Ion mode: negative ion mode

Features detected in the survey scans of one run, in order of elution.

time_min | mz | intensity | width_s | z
5.33 | 604.005 | 7.1e0 | 3 | -
5.34 | 875.241 | 1.6e1 | 4 | -
5.34 | 235.095 | 3.6e1 | 5 | -
5.34 | 730.046 | 2.1e1 | 3 | -
5.35 | 162.980 | 1.1e1 | 3 | -
5.35 | 103.918 | 1.1e1 | 8 | -
5.36 | 114.932 | 1.0e1 | 4 | -
5.37 | 523.333 | 4.1e0 | 4 | -
5.38 | 704.251 | 1.8e1 | 3 | -
5.38 | 494.060 | 6.1e0 | 5 | -
5.39 | 796.254 | 1.1e1 | 4 | -
5.39 | 772.096 | 6.5e0 | 4 | -
5.39 | 744.235 | 5.1e0 | 4 | -
5.40 | 115.919 | 2.3e1 | 3 | -
5.40 | 183.010 | 2.0e1 | 5 | -
5.40 | 102.945 | 1.7e1 | 8 | -
5.40 | 117.923 | 1.1e1 | 5 | -
5.40 | 385.129 | 2.8e1 | 4 | -
5.40 | 146.935 | 1.3e1 | 8 | -
5.41 | 428.101 | 1.4e1 | 8 | -
5.41 | 758.232 | 1.1e1 | 5 | -
5.42 | 656.096 | 1.6e1 | 6 | -
5.42 | 441.072 | 5.1e0 | 5 | -
5.43 | 691.088 | 3.4e1 | 5 | -
5.43 | 178.976 | 6.1e0 | 3 | -
5.44 | 736.083 | 3.5e1 | 5 | -
5.44 | 691.078 | 3.0e1 | 5 | -
5.44 | 717.088 | 1.3e1 | 6 | -
5.44 | 573.169 | 1.1e1 | 6 | -
5.44 | 372.029 | 4.1e0 | 6 | -
5.45 | 726.063 | 9.1e0 | 4 | -
5.45 | 103.914 | 1.2e1 | 5 | -
5.45 | 464.072 | 1.1e1 | 4 | -
5.46 | 759.225 | 1.9e1 | 5 | -
5.46 | 146.931 | 1.4e1 | 4 | -
5.46 | 410.195 | 6.1e0 | 3 | -
5.47 | 678.126 | 2.1e1 | 5 | -
5.47 | 387.137 | 1.7e1 | 3 | -
5.47 | 695.099 | 9.1e0 | 5 | -
5.48 | 681.359 | 4.0e1 | 5 | -
